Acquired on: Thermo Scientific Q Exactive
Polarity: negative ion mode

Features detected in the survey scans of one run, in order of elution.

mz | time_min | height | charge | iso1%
340.898 | 13.20 | 1.1e5 | - | -
314.829 | 13.20 | 9.2e4 | - | -
254.911 | 13.20 | 9.0e4 | - | -
478.790 | 13.20 | 8.6e4 | - | -
159.066 | 13.20 | 7.7e4 | - | -
576.758 | 13.20 | 6.6e4 | - | -
116.112 | 13.20 | 6.3e4 | - | -
316.827 | 13.20 | 5.0e4 | - | -
319.828 | 13.20 | 4.9e4 | - | -
196.903 | 13.23 | 3.3e5 | - | -
285.002 | 13.23 | 3.0e5 | - | -
273.883 | 13.23 | 2.8e5 | - | -
166.014 | 13.23 | 2.4e5 | - | -
200.945 | 13.23 | 2.3e5 | - | -
216.854 | 13.23 | 2.2e5 | - | -
135.895 | 13.23 | 2.0e5 | - | -
260.873 | 13.23 | 1.6e5 | - | -
165.019 | 13.23 | 1.5e5 | - | -
314.930 | 13.23 | 1.3e5 | - | -
122.025 | 13.23 | 1.3e5 | - | -
237.953 | 13.23 | 1.1e5 | - | -
218.942 | 13.23 | 1.1e5 | - | -
176.895 | 13.23 | 9.0e4 | - | -
132.900 | 13.23 | 9.0e4 | - | -
158.939 | 13.23 | 8.6e4 | - | -
129.019 | 13.23 | 8.0e4 | - | -
274.880 | 13.23 | 7.7e4 | - | -
177.903 | 13.23 | 7.5e4 | - | -
270.889 | 13.23 | 6.8e4 | - | -
185.082 | 13.23 | 6.4e4 | - | -
115.004 | 13.23 | 6.0e4 | - | -
217.854 | 13.23 | 6.0e4 | - | -
350.861 | 13.23 | 5.7e4 | - | -
380.823 | 13.23 | 5.6e4 | - | -
173.009 | 13.23 | 5.6e4 | - | -
316.890 | 13.23 | 4.7e4 | - | -
234.958 | 13.23 | 4.5e4 | - | -
210.992 | 13.23 | 4.3e4 | - | -
137.987 | 13.23 | 4.1e4 | - | -
133.014 | 13.25 | 4.0e5 | - | -
217.976 | 13.25 | 2.7e5 | - | -
161.914 | 13.25 | 1.7e5 | - | -
173.986 | 13.25 | 1.7e5 | - | -
116.921 | 13.25 | 1.6e5 | - | -
196.905 | 13.25 | 1.5e5 | - | -
155.976 | 13.25 | 1.5e5 | - | -
100.934 | 13.25 | 1.4e5 | - | -
132.923 | 13.25 | 1.2e5 | - | -
259.982 | 13.25 | 1.1e5 | - | -
116.969 | 13.25 | 9.3e4 | - | -
113.926 | 13.25 | 7.1e4 | - | -
175.025 | 13.25 | 7.0e4 | - | -
100.926 | 13.25 | 6.9e4 | - | -
189.041 | 13.25 | 6.9e4 | - | -
214.039 | 13.25 | 5.1e4 | - | -
265.011 | 13.25 | 4.8e4 | - | -
249.987 | 13.25 | 4.7e4 | - | -
341.986 | 13.25 | 4.2e4 | - | -
401.914 | 13.25 | 4.0e4 | - | -
282.948 | 13.25 | 3.9e4 | - | -
173.950 | 13.25 | 3.9e4 | - | -
281.964 | 13.25 | 3.7e4 | - | -
191.056 | 13.25 | 3.7e4 | - | -
304.135 | 13.27 | 1.7e5 | - | -
259.091 | 13.27 | 1.6e5 | - | -
141.070 | 13.27 | 1.1e5 | - | -
127.051 | 13.27 | 9.3e4 | - | -
222.036 | 13.27 | 7.4e4 | - | -
221.053 | 13.27 | 6.7e4 | - | -
194.820 | 13.27 | 6.2e4 | - | -
167.044 | 13.27 | 4.8e4 | - | -
205.072 | 13.27 | 4.2e4 | - | -
245.997 | 13.27 | 3.9e4 | - | -
156.028 | 13.30 | 9.3e4 | - | -
292.017 | 13.32 | 1.1e5 | - | -
203.029 | 13.32 | 9.1e4 | - | -
157.051 | 13.32 | 3.9e4 | - | -
123.989 | 13.32 | 3.7e4 | - | -
104.001 | 13.34 | 1.9e5 | - | -
74.004 | 13.34 | 9.3e4 | - | -
245.967 | 13.34 | 5.8e4 | - | -
245.076 | 13.37 | 3.4e5 | 1 | 8
223.985 | 13.37 | 1.5e5 | - | -
159.971 | 13.37 | 7.1e4 | - | -
320.048 | 13.37 | 5.6e4 | - | -
226.103 | 13.37 | 5.6e4 | - | -
267.058 | 13.37 | 5.2e4 | - | -
372.991 | 13.37 | 4.5e4 | - | -
99.009 | 13.37 | 3.9e4 | - | -
290.119 | 13.39 | 3.5e5 | - | -
166.036 | 13.39 | 6.1e4 | - | -
203.961 | 13.39 | 5.4e4 | - | -
275.024 | 13.39 | 5.2e4 | - | -
89.051 | 13.39 | 4.8e4 | - | -
279.997 | 13.39 | 4.4e4 | - | -
186.038 | 13.42 | 3.9e5 | - | -
278.001 | 13.42 | 3.6e5 | - | -
144.028 | 13.42 | 1.7e5 | - | -
253.042 | 13.42 | 7.8e4 | - | -
105.032 | 13.42 | 5.8e4 | - | -
191.069 | 13.42 | 5.7e4 | - | -
189.013 | 13.44 | 3.4e5 | - | -
104.002 | 13.44 | 2.2e5 | - | -
202.026 | 13.44 | 8.3e4 | - | -
188.018 | 13.44 | 7.2e4 | - | -
130.034 | 13.44 | 5.8e4 | - | -
268.042 | 13.44 | 4.8e4 | - | -
132.030 | 13.44 | 4.5e4 | - | -
200.023 | 13.44 | 4.0e4 | - | -
208.020 | 13.47 | 1.8e5 | - | -
215.010 | 13.47 | 6.2e4 | - | -
112.999 | 13.47 | 4.7e4 | - | -
248.013 | 13.47 | 4.7e4 | - | -
202.003 | 13.47 | 4.1e4 | - | -
333.059 | 13.47 | 3.9e4 | - | -
290.024 | 13.47 | 3.8e4 | - | -
214.049 | 13.49 | 2.3e5 | - | -
237.871 | 13.49 | 1.5e5 | - | -
231.982 | 13.49 | 1.0e5 | - | -
164.895 | 13.49 | 8.3e4 | - | -
300.193 | 13.49 | 8.1e4 | - | -
236.871 | 13.49 | 7.6e4 | - | -
158.893 | 13.49 | 7.3e4 | - | -
102.020 | 13.49 | 6.7e4 | - | -
204.904 | 13.49 | 4.4e4 | - | -
132.982 | 13.51 | 2.1e5 | - | -
162.893 | 13.51 | 2.0e5 | - | -
159.894 | 13.51 | 1.5e5 | - | -
161.894 | 13.51 | 9.1e4 | - | -
316.117 | 13.54 | 3.0e5 | 1 | 10
240.871 | 13.54 | 2.0e5 | - | -
238.870 | 13.54 | 1.6e5 | - | -
90.971 | 13.54 | 1.6e5 | - | -
242.080 | 13.54 | 1.5e5 | - | -
160.893 | 13.54 | 1.5e5 | - | -
221.067 | 13.54 | 1.2e5 | - | -
346.056 | 13.54 | 9.6e4 | - | -
242.873 | 13.54 | 8.2e4 | - | -
239.872 | 13.54 | 7.6e4 | - | -
234.872 | 13.56 | 1.3e5 | - | -
156.895 | 13.56 | 1.2e5 | - | -
171.006 | 13.56 | 8.2e4 | - | -
114.020 | 13.56 | 4.1e4 | - | -
114.934 | 13.58 | 4.0e5 | - | -
118.927 | 13.58 | 2.3e5 | - | -
135.895 | 13.61 | 2.0e5 | - | -
140.964 | 13.61 | 9.3e4 | - | -
132.900 | 13.61 | 8.1e4 | - | -
104.070 | 13.61 | 6.4e4 | - | -
137.892 | 13.61 | 5.9e4 | - | -
88.998 | 13.61 | 4.8e4 | - | -
407.090 | 13.63 | 1.4e5 | - | -
98.025 | 13.63 | 9.1e4 | - | -
194.994 | 13.63 | 6.6e4 | - | -
116.112 | 13.63 | 5.1e4 | - | -
89.051 | 13.63 | 3.8e4 | - | -
195.051 | 13.63 | 3.7e4 | - | -
130.134 | 13.68 | 8.6e4 | - | -
104.069 | 13.70 | 6.1e4 | - | -
194.992 | 13.70 | 5.8e4 | - | -
259.023 | 13.73 | 7.0e4 | - | -
278.982 | 13.80 | 2.5e5 | - | -
120.012 | 13.80 | 2.1e5 | - | -
300.991 | 13.80 | 1.3e5 | - | -
501.023 | 13.80 | 9.4e4 | - | -
523.004 | 13.80 | 8.9e4 | - | -
240.016 | 13.80 | 8.3e4 | - | -
366.963 | 13.80 | 6.4e4 | - | -
544.986 | 13.80 | 6.0e4 | - | -
276.973 | 13.80 | 4.7e4 | - | -
280.043 | 13.80 | 4.1e4 | - | -
161.046 | 13.83 | 4.2e5 | 1 | 6
87.009 | 13.83 | 2.6e5 | - | -
284.099 | 13.83 | 1.5e5 | - | -
354.958 | 13.83 | 1.3e5 | - | -
343.002 | 13.83 | 1.0e5 | - | -
215.033 | 13.83 | 1.0e5 | - | -
125.024 | 13.83 | 8.5e4 | - | -
141.070 | 13.83 | 7.8e4 | - | -
298.115 | 13.83 | 7.4e4 | - | -
95.010 | 13.83 | 7.3e4 | - | -
99.009 | 13.83 | 7.2e4 | - | -
201.038 | 13.83 | 6.2e4 | - | -
151.985 | 13.83 | 5.8e4 | - | -
356.953 | 13.83 | 5.6e4 | - | -
286.177 | 13.83 | 5.5e4 | - | -
283.030 | 13.83 | 5.3e4 | - | -
86.025 | 13.83 | 5.2e4 | - | -
361.007 | 13.83 | 4.0e4 | - | -
217.030 | 13.83 | 3.6e4 | - | -
184.092 | 13.85 | 4.9e4 | - | -
96.977 | 13.90 | 1.9e5 | - | -
615.156 | 13.90 | 8.5e4 | - | -
471.085 | 13.90 | 4.8e4 | - | -
229.094 | 13.92 | 3.2e5 | - | -
412.167 | 13.92 | 1.5e5 | - | -
593.173 | 13.92 | 7.7e4 | - | -
375.132 | 13.92 | 5.9e4 | - | -
418.149 | 13.92 | 3.8e4 | - | -
228.090 | 13.92 | 3.7e4 | - | -
352.146 | 13.95 | 2.8e5 | - | -
415.142 | 13.95 | 1.9e5 | - | -
389.126 | 13.95 | 1.4e5 | - | -
391.123 | 13.95 | 4.2e4 | - | -
435.153 | 13.97 | 1.4e5 | - | -
335.139 | 13.97 | 1.2e5 | - | -
141.071 | 13.97 | 8.7e4 | - | -
130.135 | 13.97 | 8.0e4 | - | -
458.192 | 13.97 | 7.6e4 | - | -
472.207 | 13.97 | 4.8e4 | - | -
251.076 | 13.97 | 4.4e4 | - | -
495.173 | 13.99 | 4.5e4 | - | -
311.097 | 13.99 | 3.8e4 | - | -
106.041 | 14.04 | 2.3e5 | - | -
94.951 | 14.04 | 9.6e4 | - | -
107.036 | 14.07 | 3.8e4 | - | -
116.112 | 14.14 | 4.6e4 | - | -
116.035 | 14.16 | 6.9e4 | - | -
155.063 | 14.16 | 3.8e4 | - | -
94.951 | 14.29 | 1.2e5 | - | -
137.028 | 14.29 | 3.9e4 | - | -
201.020 | 14.34 | 3.8e4 | - | -
156.999 | 14.36 | 1.1e5 | - | -
155.947 | 14.36 | 8.7e4 | - | -
208.935 | 14.36 | 4.8e4 | - | -
121.014 | 14.38 | 6.2e4 | - | -
313.172 | 14.41 | 2.2e5 | 1 | 7
154.940 | 14.43 | 4.0e4 | - | -
244.130 | 14.51 | 5.5e4 | - | -
155.064 | 14.53 | 3.7e4 | - | -
116.035 | 14.58 | 5.7e4 | - | -
95.010 | 14.60 | 1.2e5 | - | -
174.955 | 14.65 | 8.9e4 | - | -
121.014 | 14.65 | 6.7e4 | - | -
340.924 | 14.75 | 4.3e4 | - | -
140.964 | 14.78 | 7.9e4 | - | -
280.957 | 14.80 | 4.0e4 | - | -
143.916 | 14.80 | 3.7e4 | - | -
196.994 | 14.83 | 2.4e5 | - | -
232.925 | 14.83 | 1.6e5 | - | -
341.178 | 14.83 | 1.4e5 | - | -
156.944 | 14.83 | 5.1e4 | - | -
121.014 | 14.85 | 6.3e4 | - | -
173.957 | 14.88 | 1.5e5 | - | -
258.921 | 14.88 | 4.5e4 | - | -
198.954 | 15.02 | 7.1e4 | - | -
178.984 | 15.02 | 3.7e4 | - | -
313.172 | 15.03 | 1.7e5 | 1 | 7
156.999 | 15.03 | 1.1e5 | - | -
121.014 | 15.03 | 6.6e4 | - | -
232.979 | 15.04 | 1.8e5 | - | -
336.899 | 15.04 | 4.8e4 | - | -
276.932 | 15.04 | 4.4e4 | - | -
194.940 | 15.05 | 4.5e4 | - | -
95.010 | 15.06 | 1.2e5 | - | -
156.999 | 15.06 | 1.0e5 | - | -
155.063 | 15.06 | 4.1e4 | - | -
94.951 | 15.09 | 1.1e5 | - | -
254.961 | 15.10 | 5.5e4 | - | -
181.009 | 15.11 | 2.9e5 | - | -
100.986 | 15.11 | 1.1e5 | - | -
121.014 | 15.14 | 7.0e4 | - | -
156.999 | 15.15 | 9.8e4 | - | -
95.010 | 15.16 | 1.0e5 | - | -
154.941 | 15.16 | 3.6e4 | - | -
144.975 | 15.17 | 6.6e4 | - | -
176.984 | 15.18 | 1.3e5 | - | -
141.071 | 15.20 | 7.7e4 | - | -
134.973 | 15.20 | 7.0e4 | - | -
130.135 | 15.21 | 5.2e4 | - | -
96.985 | 15.22 | 6.6e4 | - | -
156.999 | 15.25 | 1.1e5 | - | -
156.999 | 15.35 | 1.0e5 | - | -
121.014 | 15.36 | 6.0e4 | - | -
121.014 | 15.42 | 5.9e4 | - | -
228.932 | 15.50 | 1.1e5 | - | -
156.999 | 15.50 | 1.1e5 | - | -
94.951 | 15.51 | 1.2e5 | - | -
246.981 | 15.51 | 1.1e5 | - | -
101.981 | 15.53 | 7.6e4 | - | -
143.991 | 15.56 | 1.5e5 | - | -
156.999 | 15.56 | 9.8e4 | - | -
121.031 | 15.57 | 4.8e4 | - | -
162.960 | 15.60 | 1.7e5 | - | -
188.939 | 15.61 | 9.3e4 | - | -
286.974 | 15.61 | 5.1e4 | - | -
223.020 | 15.62 | 1.1e5 | - | -
141.070 | 15.63 | 9.8e4 | - | -
130.135 | 15.63 | 5.9e4 | - | -
121.014 | 15.63 | 5.1e4 | - | -
270.943 | 15.65 | 7.9e4 | - | -
204.971 | 15.66 | 2.0e5 | - | -
156.999 | 15.69 | 9.2e4 | - | -
88.998 | 15.69 | 3.6e4 | - | -
145.971 | 15.73 | 4.9e4 | - | -
121.014 | 15.78 | 5.2e4 | - | -
123.989 | 15.78 | 4.7e4 | - | -
141.071 | 15.84 | 8.4e4 | - | -
130.135 | 15.84 | 5.5e4 | - | -
313.931 | 15.85 | 1.6e5 | - | -
140.964 | 15.86 | 9.5e4 | - | -
94.951 | 15.86 | 8.8e4 | - | -
130.040 | 15.86 | 5.6e4 | - | -
237.950 | 15.87 | 8.0e4 | - | -
116.035 | 15.87 | 7.0e4 | - | -
114.936 | 15.88 | 8.7e4 | - | -
278.932 | 15.89 | 4.9e4 | - | -
116.112 | 15.89 | 3.6e4 | - | -
247.990 | 15.91 | 4.0e4 | - | -
282.958 | 15.92 | 7.3e4 | - | -
147.030 | 15.93 | 4.3e4 | - | -
222.135 | 15.94 | 4.0e5 | 1 | 10
88.998 | 15.95 | 3.9e4 | - | -
161.914 | 15.96 | 7.0e4 | - | -
260.976 | 15.98 | 9.2e4 | - | -
256.950 | 15.98 | 3.8e4 | - | -
96.976 | 16.00 | 1.1e5 | - | -
98.972 | 16.00 | 9.7e4 | - | -
200.955 | 16.00 | 4.9e4 | - | -
116.934 | 16.00 | 4.1e4 | - | -
96.939 | 16.03 | 1.0e5 | - | -
97.000 | 16.04 | 1.7e5 | - | -
95.010 | 16.04 | 8.6e4 | - | -
181.947 | 16.05 | 7.4e4 | - | -
78.981 | 16.05 | 5.7e4 | - | -
89.051 | 16.05 | 4.0e4 | - | -
260.892 | 16.05 | 4.0e4 | - | -
88.988 | 16.06 | 7.9e4 | - | -
140.964 | 16.07 | 7.0e4 | - | -
130.040 | 16.07 | 5.0e4 | - | -
94.951 | 16.08 | 8.3e4 | - | -
78.936 | 16.08 | 6.5e4 | - | -
154.940 | 16.08 | 4.0e4 | - | -
88.998 | 16.08 | 3.9e4 | - | -
196.902 | 16.11 | 4.5e4 | - | -
130.135 | 16.12 | 5.2e4 | - | -
155.064 | 16.12 | 3.6e4 | - | -
111.009 | 16.13 | 8.4e4 | - | -
116.035 | 16.14 | 6.8e4 | - | -
97.000 | 16.17 | 2.3e5 | - | -
96.939 | 16.19 | 2.4e5 | - | -
238.910 | 16.19 | 4.2e4 | - | -
97.000 | 16.21 | 2.5e5 | - | -
276.895 | 16.21 | 9.7e4 | - | -
78.981 | 16.21 | 8.5e4 | - | -
130.134 | 16.21 | 5.5e4 | - | -
412.883 | 16.21 | 5.4e4 | - | -
89.051 | 16.21 | 4.0e4 | - | -
216.928 | 16.22 | 3.9e5 | - | -
141.071 | 16.22 | 6.3e4 | - | -
356.862 | 16.23 | 8.4e4 | - | -
434.864 | 16.23 | 4.4e4 | - | -
454.839 | 16.24 | 4.7e4 | - | -
98.974 | 16.25 | 1.4e5 | - | -
159.965 | 16.27 | 1.5e5 | - | -
298.932 | 16.27 | 6.5e4 | - | -
130.040 | 16.27 | 5.5e4 | - | -
396.854 | 16.27 | 4.5e4 | - | -
176.936 | 16.28 | 3.4e5 | - | -
198.918 | 16.28 | 1.0e5 | - | -
78.936 | 16.31 | 9.0e4 | - | -
116.035 | 16.31 | 6.8e4 | - | -
292.924 | 16.32 | 1.0e5 | - | -
88.998 | 16.33 | 4.1e4 | - | -
96.939 | 16.34 | 2.7e5 | - | -
336.888 | 16.34 | 9.7e4 | - | -
156.999 | 16.37 | 1.2e5 | - | -
158.925 | 16.39 | 4.7e4 | - | -
374.847 | 16.39 | 4.1e4 | - | -
236.903 | 16.40 | 1.9e5 | - | -
314.906 | 16.40 | 1.5e5 | - | -
178.884 | 16.40 | 1.3e5 | - | -
198.983 | 16.40 | 7.0e4 | - | -
80.963 | 16.40 | 5.5e4 | - | -
200.943 | 16.40 | 5.4e4 | - | -
358.887 | 16.40 | 5.4e4 | - | -
334.880 | 16.41 | 8.5e4 | - | -
278.950 | 16.42 | 4.4e4 | - | -
97.000 | 16.43 | 2.5e5 | - | -
314.880 | 16.43 | 2.3e5 | - | -
95.010 | 16.43 | 1.0e5 | - | -
141.070 | 16.43 | 5.7e4 | - | -
155.063 | 16.43 | 4.4e4 | - | -
235.913 | 16.44 | 4.1e4 | - | -
274.872 | 16.45 | 3.4e5 | - | -
197.895 | 16.45 | 1.4e5 | 1 | 14
174.937 | 16.45 | 6.8e4 | - | -
275.872 | 16.45 | 5.3e4 | - | -
194.937 | 16.45 | 5.0e4 | - | -
96.939 | 16.46 | 2.6e5 | - | -
116.035 | 16.46 | 6.4e4 | - | -
122.025 | 16.49 | 3.6e4 | - | -
156.999 | 16.50 | 1.2e5 | - | -
94.951 | 16.50 | 1.1e5 | - | -
194.901 | 16.52 | 7.2e4 | - | -
156.936 | 16.53 | 4.5e4 | - | -
352.850 | 16.56 | 9.7e4 | - | -
196.904 | 16.56 | 5.4e4 | - | -
95.010 | 16.57 | 1.0e5 | - | -
141.070 | 16.57 | 5.6e4 | - | -
